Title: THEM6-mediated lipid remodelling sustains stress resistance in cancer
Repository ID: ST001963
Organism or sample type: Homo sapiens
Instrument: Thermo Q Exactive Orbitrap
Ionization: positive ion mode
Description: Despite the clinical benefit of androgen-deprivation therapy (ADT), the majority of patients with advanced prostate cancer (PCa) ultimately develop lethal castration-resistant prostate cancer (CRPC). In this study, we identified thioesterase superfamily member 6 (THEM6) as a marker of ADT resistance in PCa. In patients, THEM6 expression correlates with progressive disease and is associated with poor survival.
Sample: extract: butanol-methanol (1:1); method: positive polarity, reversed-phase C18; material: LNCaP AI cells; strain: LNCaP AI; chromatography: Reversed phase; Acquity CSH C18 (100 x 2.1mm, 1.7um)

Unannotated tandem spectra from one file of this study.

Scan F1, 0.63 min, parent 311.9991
MAJOR (above 40% of base peak): 244.011 184.938 176.066
MODERATE (10-40%): 228.037 176.043 164.930 168.964
MINOR (below 10%): 176.029 176.009 252.926

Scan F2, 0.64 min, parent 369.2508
MAJOR (above 40% of base peak): 369.250
MODERATE (10-40%): 96.922
MINOR (below 10%): 106.951 84.081 241.155 164.930 304.835 254.900 232.898 174.939

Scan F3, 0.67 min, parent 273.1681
MAJOR (above 40% of base peak): 273.167

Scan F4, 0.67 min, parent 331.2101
MAJOR (above 40% of base peak): 331.210
MINOR (below 10%): 98.984 313.066 219.085 225.243 258.899 262.844 133.031 236.889 63.937

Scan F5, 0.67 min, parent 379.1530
MAJOR (above 40% of base peak): 379.152
MODERATE (10-40%): 106.951 242.922 235.057 105.140 83.873

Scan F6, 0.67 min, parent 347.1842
MAJOR (above 40% of base peak): 347.183
MODERATE (10-40%): 280.092
MINOR (below 10%): 278.815 104.107

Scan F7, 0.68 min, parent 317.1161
MAJOR (above 40% of base peak): 196.878 180.904
MODERATE (10-40%): 202.886 270.875

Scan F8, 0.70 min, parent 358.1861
MAJOR (above 40% of base peak): 184.074
MINOR (below 10%): 175.119

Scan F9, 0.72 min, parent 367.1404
MAJOR (above 40% of base peak): 184.074 104.107
MODERATE (10-40%): 367.140

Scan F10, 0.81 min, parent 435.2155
MAJOR (above 40% of base peak): 435.213
MODERATE (10-40%): 164.862 205.260
MINOR (below 10%): 167.914 197.898 74.086 162.902 214.896 129.886 109.847

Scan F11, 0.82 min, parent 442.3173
MAJOR (above 40% of base peak): 285.133 203.016 121.135 267.123 366.370 136.045 128.959

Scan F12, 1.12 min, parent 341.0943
MAJOR (above 40% of base peak): 341.094
MINOR (below 10%): 247.053 269.087 72.997 57.962

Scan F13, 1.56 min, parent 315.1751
MAJOR (above 40% of base peak): 117.070
MODERATE (10-40%): 91.054

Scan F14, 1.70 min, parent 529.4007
MAJOR (above 40% of base peak): 184.074

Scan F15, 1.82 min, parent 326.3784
MAJOR (above 40% of base peak): 326.378
MINOR (below 10%): 98.984 174.992 250.999 228.951 206.056 53.054

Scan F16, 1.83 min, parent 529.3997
MAJOR (above 40% of base peak): 184.074 104.107
MODERATE (10-40%): 529.399 511.390

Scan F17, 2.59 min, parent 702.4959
MAJOR (above 40% of base peak): 266.198 148.921 274.022 113.085 65.051

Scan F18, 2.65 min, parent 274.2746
MAJOR (above 40% of base peak): 274.274
MINOR (below 10%): 91.375 215.816 97.442 248.729

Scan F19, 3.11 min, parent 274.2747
MAJOR (above 40% of base peak): 274.274
MINOR (below 10%): 91.368 256.263 204.077

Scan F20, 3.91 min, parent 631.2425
MAJOR (above 40% of base peak): 164.921
MODERATE (10-40%): 262.897
MINOR (below 10%): 536.159

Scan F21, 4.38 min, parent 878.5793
MAJOR (above 40% of base peak): 415.176 471.237 527.301
MODERATE (10-40%): 563.224 641.032 656.311 762.706 650.407 312.165

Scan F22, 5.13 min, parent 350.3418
MAJOR (above 40% of base peak): 350.342
MODERATE (10-40%): 171.120
MINOR (below 10%): 333.279 153.930 91.898 59.973

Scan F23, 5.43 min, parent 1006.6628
MAJOR (above 40% of base peak): 635.249 653.255 691.310 487.196
MODERATE (10-40%): 581.311 599.323 415.175 543.255 377.197 471.240

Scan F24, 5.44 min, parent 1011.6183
MAJOR (above 40% of base peak): 1011.619
MINOR (below 10%): 467.891 653.476 82.054 545.951 78.096

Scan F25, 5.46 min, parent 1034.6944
MAJOR (above 40% of base peak): 104.471 105.608 161.316 601.607 130.397 818.329 917.378 129.600

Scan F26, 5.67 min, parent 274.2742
MAJOR (above 40% of base peak): 274.274
MINOR (below 10%): 106.848

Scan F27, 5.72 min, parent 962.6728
MAJOR (above 40% of base peak): 918.289 946.641 962.669 741.051 230.101 175.054 352.095 231.914 665.536 446.267

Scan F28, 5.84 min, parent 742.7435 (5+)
MAJOR (above 40% of base peak): 546.789 528.777
MODERATE (10-40%): 644.765 1174.233
MINOR (below 10%): 1544.282 1278.549 523.216 461.215 461.939 392.139

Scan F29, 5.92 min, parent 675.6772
MAJOR (above 40% of base peak): 338.342
MODERATE (10-40%): 184.074 321.315 303.303 179.179
MINOR (below 10%): 236.945 199.766 583.628 233.741 113.982

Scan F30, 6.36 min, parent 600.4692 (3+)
MAJOR (above 40% of base peak): 404.847
MODERATE (10-40%): 415.254 386.837 133.086 177.113
MINOR (below 10%): 600.468 271.873 575.928 719.564 198.310

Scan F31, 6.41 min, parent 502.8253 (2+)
MAJOR (above 40% of base peak): 386.837 404.848 284.889
MODERATE (10-40%): 164.930 368.827 88.112 266.879
MINOR (below 10%): 91.367 306.870 895.131

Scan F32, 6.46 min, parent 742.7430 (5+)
MAJOR (above 40% of base peak): 546.794 528.777
MODERATE (10-40%): 644.770 2978.922 626.758 1204.625
MINOR (below 10%): 569.676 648.074 510.778 413.939

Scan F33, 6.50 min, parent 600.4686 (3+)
MAJOR (above 40% of base peak): 404.847 415.254
MODERATE (10-40%): 386.837 133.086
MINOR (below 10%): 877.355 765.290 457.917 177.112 291.437 170.186

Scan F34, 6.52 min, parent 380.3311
MAJOR (above 40% of base peak): 380.331
MINOR (below 10%): 195.122 89.060 144.481 136.376 77.498 147.494 55.141 51.220 53.788

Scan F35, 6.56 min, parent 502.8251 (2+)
MAJOR (above 40% of base peak): 386.837 404.848 284.889
MODERATE (10-40%): 164.930 88.112 266.878 368.825
MINOR (below 10%): 306.872

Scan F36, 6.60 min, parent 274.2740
MAJOR (above 40% of base peak): 274.274
MINOR (below 10%): 91.374 177.676 216.759 174.043

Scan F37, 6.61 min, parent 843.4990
MAJOR (above 40% of base peak): 723.545 664.464 540.473
MODERATE (10-40%): 810.657 815.500 330.350 390.462 446.864 81.060 435.444

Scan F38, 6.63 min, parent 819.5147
MAJOR (above 40% of base peak): 481.232 459.246
MODERATE (10-40%): 383.256 339.291 120.966 586.614 554.660 553.275 788.878 458.202

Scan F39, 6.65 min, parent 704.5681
MAJOR (above 40% of base peak): 184.074
MINOR (below 10%): 185.077 186.078

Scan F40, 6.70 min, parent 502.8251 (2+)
MAJOR (above 40% of base peak): 386.838 404.848 284.889
MODERATE (10-40%): 368.826 88.112 164.931 266.879 306.869

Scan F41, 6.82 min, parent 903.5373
MAJOR (above 40% of base peak): 577.520
MINOR (below 10%): 687.173 95.086 255.244 100.081 68.908

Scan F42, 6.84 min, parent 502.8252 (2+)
MAJOR (above 40% of base peak): 386.837 404.847 284.889
MODERATE (10-40%): 88.112 266.877 164.930 368.824 306.871
MINOR (below 10%): 404.798 953.962

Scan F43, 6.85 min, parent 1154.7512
MAJOR (above 40% of base peak): 579.223 745.280
MODERATE (10-40%): 415.177 885.509 990.637 874.732 809.174 143.025

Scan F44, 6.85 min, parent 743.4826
MAJOR (above 40% of base peak): 195.003
MODERATE (10-40%): 184.074
MINOR (below 10%): 549.487 668.167 534.276 227.910 153.055 88.998 70.914 57.983

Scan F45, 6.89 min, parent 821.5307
MAJOR (above 40% of base peak): 459.245 483.249 339.292 457.231 120.966
MODERATE (10-40%): 667.589 146.150 122.966 70.901 60.895

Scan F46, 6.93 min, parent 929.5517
MAJOR (above 40% of base peak): 603.536
MODERATE (10-40%): 391.478 543.695
MINOR (below 10%): 497.903 378.047 432.398 481.652 279.161 213.060 95.085

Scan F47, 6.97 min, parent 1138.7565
MAJOR (above 40% of base peak): 563.229 731.417 619.294 675.352
MODERATE (10-40%): 729.290 787.477 843.540
MINOR (below 10%): 785.351 219.174 415.175

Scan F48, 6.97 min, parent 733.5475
MAJOR (above 40% of base peak): 184.073
MODERATE (10-40%): 185.077 186.078 549.490
MINOR (below 10%): 59.050

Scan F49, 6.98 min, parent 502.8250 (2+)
MAJOR (above 40% of base peak): 386.838 404.848 284.889
MODERATE (10-40%): 88.112 164.930 368.826 266.879 306.870
MINOR (below 10%): 535.275

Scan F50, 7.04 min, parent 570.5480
MAJOR (above 40% of base peak): 570.547
MODERATE (10-40%): 95.086 545.070
MINOR (below 10%): 292.033 540.167 109.101 177.800 489.989 187.122 344.666

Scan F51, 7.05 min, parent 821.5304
MAJOR (above 40% of base peak): 483.250 459.249
MODERATE (10-40%): 120.966 348.756

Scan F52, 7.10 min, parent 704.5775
MAJOR (above 40% of base peak): 184.074

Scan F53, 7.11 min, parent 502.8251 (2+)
MAJOR (above 40% of base peak): 386.837 404.847 284.889
MODERATE (10-40%): 88.112 368.827 164.930 266.879
MINOR (below 10%): 306.870

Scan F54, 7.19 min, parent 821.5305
MAJOR (above 40% of base peak): 483.248
MODERATE (10-40%): 339.290 459.249 363.290 59.050
MINOR (below 10%): 274.089 194.001 85.865

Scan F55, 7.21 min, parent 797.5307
MAJOR (above 40% of base peak): 459.248 339.290
MODERATE (10-40%): 120.966 59.049 361.270
MINOR (below 10%): 159.098 601.378 459.147 463.881 554.047

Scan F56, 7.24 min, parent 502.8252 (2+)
MAJOR (above 40% of base peak): 386.838 404.848 284.889
MODERATE (10-40%): 88.112 164.930 368.827 266.878 306.871

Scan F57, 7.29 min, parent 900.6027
MAJOR (above 40% of base peak): 900.604
MINOR (below 10%): 180.003 542.883 74.876 195.079

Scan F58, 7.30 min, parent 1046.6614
MAJOR (above 40% of base peak): 1046.661
MINOR (below 10%): 945.104 612.423 127.958 76.893

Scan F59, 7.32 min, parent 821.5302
MAJOR (above 40% of base peak): 339.290 340.295 483.248
MODERATE (10-40%): 459.249 120.967
MINOR (below 10%): 210.946 182.104

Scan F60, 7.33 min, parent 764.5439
MAJOR (above 40% of base peak): 195.003
MODERATE (10-40%): 184.074 570.549 764.545

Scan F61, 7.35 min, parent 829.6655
MAJOR (above 40% of base peak): 88.112
MINOR (below 10%): 184.075 74.920 196.877 213.264 80.895

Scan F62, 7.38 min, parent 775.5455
MAJOR (above 40% of base peak): 339.290
MODERATE (10-40%): 184.073

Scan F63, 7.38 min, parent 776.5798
MAJOR (above 40% of base peak): 184.074
MODERATE (10-40%): 340.294 339.289

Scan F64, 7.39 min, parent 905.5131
MAJOR (above 40% of base peak): 286.990 905.510
MINOR (below 10%): 827.590 427.775 275.200 72.989

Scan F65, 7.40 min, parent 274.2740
MAJOR (above 40% of base peak): 274.274

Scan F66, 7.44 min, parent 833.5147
MAJOR (above 40% of base peak): 283.019 184.073
MODERATE (10-40%): 551.498 59.061
MINOR (below 10%): 185.077

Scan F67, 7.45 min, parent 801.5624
MAJOR (above 40% of base peak): 339.290 365.305
MODERATE (10-40%): 184.073

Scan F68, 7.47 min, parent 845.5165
MAJOR (above 40% of base peak): 666.484 725.558 542.492
MODERATE (10-40%): 86.097

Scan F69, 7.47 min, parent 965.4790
MAJOR (above 40% of base peak): 666.487 725.555 542.493
MODERATE (10-40%): 86.097
MINOR (below 10%): 480.401 224.212 119.896 281.148 218.234 209.812

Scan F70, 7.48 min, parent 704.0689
MAJOR (above 40% of base peak): 184.073

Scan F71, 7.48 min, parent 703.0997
MAJOR (above 40% of base peak): 184.073

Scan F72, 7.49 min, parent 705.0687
MAJOR (above 40% of base peak): 184.074
MODERATE (10-40%): 185.077

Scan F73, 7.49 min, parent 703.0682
MAJOR (above 40% of base peak): 184.074

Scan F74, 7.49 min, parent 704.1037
MAJOR (above 40% of base peak): 184.073
MINOR (below 10%): 185.077

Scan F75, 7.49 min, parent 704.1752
MAJOR (above 40% of base peak): 184.073
MINOR (below 10%): 185.077

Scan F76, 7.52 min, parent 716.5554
MAJOR (above 40% of base peak): 184.073

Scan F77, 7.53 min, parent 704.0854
MAJOR (above 40% of base peak): 184.073
MINOR (below 10%): 185.077

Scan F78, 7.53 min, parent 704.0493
MAJOR (above 40% of base peak): 184.073

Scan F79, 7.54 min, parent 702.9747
MAJOR (above 40% of base peak): 184.073

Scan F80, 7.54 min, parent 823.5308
MAJOR (above 40% of base peak): 666.483 542.494 725.558
MINOR (below 10%): 86.096 243.256 84.902 414.955 236.268 209.080

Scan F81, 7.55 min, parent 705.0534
MAJOR (above 40% of base peak): 184.074
MODERATE (10-40%): 185.077

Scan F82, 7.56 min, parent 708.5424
MAJOR (above 40% of base peak): 184.074
MODERATE (10-40%): 185.077 186.078

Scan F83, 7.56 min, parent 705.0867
MAJOR (above 40% of base peak): 184.073
MODERATE (10-40%): 185.077

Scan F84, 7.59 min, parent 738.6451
MAJOR (above 40% of base peak): 184.074

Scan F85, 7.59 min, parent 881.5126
MAJOR (above 40% of base peak): 286.991 881.514
MINOR (below 10%): 794.472 542.343 604.537 240.724 667.051 295.977 176.205 74.074

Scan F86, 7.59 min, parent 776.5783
MAJOR (above 40% of base peak): 184.074

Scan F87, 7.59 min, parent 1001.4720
MAJOR (above 40% of base peak): 881.515 286.991
MINOR (below 10%): 903.495 295.071 768.948 553.344 304.002

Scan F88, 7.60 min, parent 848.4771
MAJOR (above 40% of base peak): 728.519 146.982 669.444 545.452
MODERATE (10-40%): 626.444 86.096 169.087 626.547 168.898 389.711

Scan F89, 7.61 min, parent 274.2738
MAJOR (above 40% of base peak): 274.274

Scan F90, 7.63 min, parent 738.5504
MAJOR (above 40% of base peak): 184.074

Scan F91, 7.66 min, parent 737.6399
MAJOR (above 40% of base peak): 184.074

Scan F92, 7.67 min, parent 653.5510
MAJOR (above 40% of base peak): 653.553
MODERATE (10-40%): 95.085 91.054 131.086 355.329 81.070 269.067 145.977
MINOR (below 10%): 50.909

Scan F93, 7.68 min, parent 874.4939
MAJOR (above 40% of base peak): 754.535 695.456
MODERATE (10-40%): 571.471 146.982
MINOR (below 10%): 74.097 665.767 629.072 536.980 542.591

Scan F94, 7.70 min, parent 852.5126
MAJOR (above 40% of base peak): 754.532 571.466 146.982
MODERATE (10-40%): 695.464 291.029 167.960 449.484 272.720 433.061 343.695

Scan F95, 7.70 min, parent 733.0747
MAJOR (above 40% of base peak): 184.073
MINOR (below 10%): 185.077

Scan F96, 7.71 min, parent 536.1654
MAJOR (above 40% of base peak): 299.062
MODERATE (10-40%): 415.038 281.051 149.045 167.056
MINOR (below 10%): 359.027 344.978 503.107 239.094 223.063

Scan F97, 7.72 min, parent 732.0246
MAJOR (above 40% of base peak): 184.073

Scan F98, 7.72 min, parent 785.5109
MAJOR (above 40% of base peak): 207.998 184.074
MODERATE (10-40%): 185.077 186.078
MINOR (below 10%): 209.002 120.966 578.523 785.508 600.501

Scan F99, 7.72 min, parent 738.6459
MAJOR (above 40% of base peak): 184.073

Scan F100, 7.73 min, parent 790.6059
MAJOR (above 40% of base peak): 184.074
MINOR (below 10%): 732.557
